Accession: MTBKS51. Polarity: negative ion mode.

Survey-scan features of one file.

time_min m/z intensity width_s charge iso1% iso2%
17.44 321.212 1.6e1 4 - - -
17.44 663.511 1.3e1 5 - - -
17.45 940.688 3.0e1 5 - - -
17.45 1023.755 2.6e1 9 - - -
17.45 531.436 2.3e1 3 - - -
17.45 689.488 1.8e1 5 - - -
17.45 920.676 3.7e1 4 - - -
17.45 1133.817 3.6e1 5 - - -
17.45 927.697 3.5e1 3 - - -
17.45 1006.776 2.9e1 5 - - -
17.45 696.534 2.0e1 3 - - -
17.46 795.597 4.9e1 5 - - -
17.46 1008.731 3.1e1 7 - - -
17.46 574.452 2.5e1 6 - - -
17.46 1020.721 2.1e1 2 - - -
17.47 978.703 4.0e1 5 - - -
17.47 218.826 3.2e1 6 - - -
17.47 938.652 2.5e1 5 - - -
17.47 201.853 2.4e1 4 - - -
17.47 985.622 2.2e1 5 - - -
17.47 1123.826 1.7e1 3 - - -
17.48 805.619 4.4e1 7 - - -
17.48 113.926 4.3e1 28 - - -
17.48 939.691 4.1e1 6 - - -
17.48 349.241 3.7e1 11 - - -
17.48 960.677 2.4e1 4 - - -
17.48 1153.858 1.6e1 3 - - -
17.48 802.622 1.1e1 3 - - -
17.49 913.670 4.8e1 3 - - -
17.49 485.285 4.6e1 11 - - -
17.49 655.494 4.1e1 4 - - -
17.49 769.621 1.9e1 4 - - -
17.49 682.519 1.9e1 4 - - -
17.49 760.625 1.7e1 5 - - -
17.50 1036.781 3.7e1 5 - - -
17.50 875.655 3.7e1 8 - - -
17.50 527.432 3.0e1 4 - - -
17.50 713.174 3.0e1 6 - - -
17.50 920.689 2.8e1 6 - - -
17.50 709.582 2.2e1 7 - - -
17.50 1009.764 2.1e1 4 - - -
17.50 1031.754 1.7e1 5 - - -
17.50 695.528 4.7e1 4 - - -
17.50 452.342 4.3e1 3 - - -
17.50 1092.815 3.3e1 6 - - -
17.51 117.924 5.4e1 24 - - -
17.51 845.627 5.3e1 5 - - -
17.51 815.609 3.6e1 8 - - -
17.51 787.584 3.5e1 4 - - -
17.51 759.587 3.4e1 7 - - -
17.51 773.597 3.2e1 4 - - -
17.52 643.430 3.0e1 12 - - -
17.52 1080.806 2.7e1 5 - - -
17.52 1136.826 2.1e1 11 - - -
17.52 1081.794 2.1e1 6 - - -
17.52 1106.816 1.9e1 4 - - -
17.53 144.923 5.0e1 15 - - -
17.53 438.345 2.6e1 8 - - -
17.54 1122.834 3.8e1 9 - - -
17.54 132.902 2.7e1 6 - - -
17.54 896.692 2.2e1 6 - - -
17.54 1179.837 2.1e1 2 - - -
17.54 1155.818 2.0e1 4 - - -
17.54 453.331 1.8e1 7 - - -
17.54 1177.814 1.8e1 4 - - -
17.54 948.688 1.7e1 5 - - -
17.54 868.680 1.3e1 5 - - -
17.55 1022.732 2.4e1 5 - - -
17.55 708.524 1.9e1 6 - - -
17.56 859.624 5.1e1 6 - - -
17.56 833.616 3.5e1 7 - - -
17.56 818.576 3.5e1 5 - - -
17.56 1133.822 3.1e1 4 - - -
17.56 137.893 3.0e1 15 - - -
17.56 925.215 2.4e1 3 - - -
17.56 934.666 2.2e1 3 - - -
17.56 201.806 1.7e1 4 - - -
17.56 978.712 4.5e1 8 - - -
17.56 797.601 3.9e1 3 - - -
17.56 819.613 3.0e1 4 - - -
17.56 236.817 1.9e1 3 - - -
17.56 987.624 1.7e1 5 - - -
17.57 992.742 3.5e1 7 1 96 -
17.57 938.662 3.1e1 6 - - -
17.58 861.625 3.2e1 4 - - -
17.58 1036.735 3.0e1 4 - - -
17.58 726.538 2.0e1 4 - - -
17.58 825.611 1.8e1 4 - - -
17.59 788.564 3.7e1 8 - - -
17.59 1061.771 2.2e1 4 - - -
17.59 801.625 2.2e1 4 - - -
17.59 169.837 2.2e1 9 - - -
17.59 172.835 1.5e1 4 - - -
17.60 904.697 5.3e1 5 - - -
17.60 1091.783 4.6e1 9 1 68 -
17.60 845.624 4.4e1 3 - - -
17.60 452.340 4.3e1 6 - - -
17.60 714.515 3.5e1 8 - - -
17.60 933.676 3.0e1 9 - - -
17.60 1075.758 2.2e1 6 - - -
17.61 846.615 3.3e1 5 - - -
17.61 816.593 2.0e1 5 - - -
17.61 225.796 4.9e1 6 - - -
17.61 799.591 3.7e1 14 - - -
17.61 923.673 3.6e1 10 - - -
17.61 169.833 1.9e1 5 - - -
17.62 791.587 2.3e1 4 - - -
17.62 940.668 2.2e1 4 - - -
17.62 395.259 2.1e1 3 - - -
17.62 928.680 2.1e1 3 - - -
17.63 935.683 2.5e1 5 - - -
17.63 843.615 2.1e1 5 - - -
17.63 339.204 2.0e1 4 - - -
17.64 991.739 4.3e1 7 - - -
17.64 120.898 1.7e1 4 - - -
17.64 910.684 1.3e1 3 - - -
17.65 874.669 4.6e1 3 - - -
17.65 406.271 3.4e1 10 - - -
17.65 1021.755 2.7e1 5 - - -
17.65 1073.783 1.9e1 7 - - -
17.66 711.526 5.3e1 4 - - -
17.66 1007.733 4.9e1 3 - - -
17.66 787.585 4.3e1 5 - - -
17.66 1036.762 3.5e1 3 - - -
17.66 927.700 3.0e1 7 - - -
17.66 164.836 1.9e1 2 - - -
17.66 859.624 4.8e1 6 - - -
17.66 1093.805 4.7e1 13 - - -
17.66 951.708 2.0e1 5 - - -
17.66 854.637 1.7e1 4 - - -
17.67 797.403 3.3e1 5 - - -
17.67 765.612 2.8e1 6 - - -
17.67 709.556 2.5e1 4 - - -
17.68 845.622 5.2e1 8 - - -
17.68 1065.777 4.3e1 5 - - -
17.68 1091.794 3.7e1 4 - - -
17.68 1022.751 2.8e1 9 - - -
17.68 953.683 2.6e1 4 - - -
17.68 1106.836 1.8e1 5 - - -
17.69 495.325 4.7e1 4 - - -
17.69 798.411 3.2e1 4 - - -
17.69 132.904 2.8e1 4 - - -
17.69 1096.828 1.9e1 6 - - -
17.69 264.169 1.6e1 6 - - -
17.70 349.242 4.1e1 7 - - -
17.70 805.621 4.0e1 6 - - -
17.70 635.420 3.3e1 4 - - -
17.70 1094.823 3.3e1 8 - - -
17.70 1092.782 3.0e1 3 - - -
17.70 958.728 2.4e1 5 - - -
17.70 804.568 2.4e1 5 - - -
17.70 925.236 2.3e1 8 - - -
17.70 1099.779 2.0e1 4 - - -
17.71 795.599 4.8e1 13 - - -
17.71 629.458 4.7e1 5 - - -
17.71 293.186 2.0e1 4 - - -
17.72 681.511 3.6e1 4 - - -
17.72 714.517 3.1e1 4 - - -
17.72 1034.778 2.6e1 7 - - -
17.72 934.701 2.3e1 5 - - -
17.72 968.737 1.1e1 3 - - -
17.72 932.679 2.9e1 3 - - -
17.72 767.633 2.3e1 4 - - -
17.73 1079.783 5.4e1 6 - - -
17.73 942.746 5.0e1 5 - - -
17.73 223.803 4.7e1 4 - - -
17.73 895.696 3.5e1 6 - - -
17.73 796.599 3.2e1 6 - - -
17.73 951.680 3.0e1 5 - - -
17.73 848.651 2.2e1 4 - - -
17.74 1021.732 3.9e1 9 - - -
17.74 713.171 1.3e1 4 - - -
17.75 495.340 5.4e1 4 - - -
17.75 705.580 3.6e1 6 - - -
17.75 905.684 3.3e1 5 - - -
17.75 961.675 2.8e1 4 - - -
17.75 527.440 2.7e1 5 - - -
17.75 1072.775 1.6e1 4 - - -
17.76 1106.832 2.7e1 4 - - -
17.76 832.623 2.5e1 8 - - -
17.76 706.602 2.1e1 3 - - -
17.76 867.631 2.0e1 4 - - -
17.76 956.705 1.9e1 7 - - -
17.77 898.691 4.1e1 8 - - -
17.77 627.445 3.5e1 7 - - -
17.77 137.890 3.1e1 4 - - -
17.77 150.889 1.7e1 5 - - -
17.77 1027.742 1.7e1 3 - - -
17.77 703.492 2.7e1 4 - - -
17.78 265.156 1.1e1 4 - - -
17.79 919.679 4.4e1 8 - - -
17.79 199.804 3.9e1 4 - - -
17.79 803.552 3.3e1 6 - - -
17.84 115.920 5.4e1 2 - - -
17.84 117.927 3.6e1 3 - - -
17.86 118.900 3.2e1 3 - - -
17.86 155.867 2.4e1 2 - - -
17.90 129.867 3.4e1 3 - - -
17.90 258.794 2.5e1 3 - - -
17.90 536.595 2.2e1 3 - - -
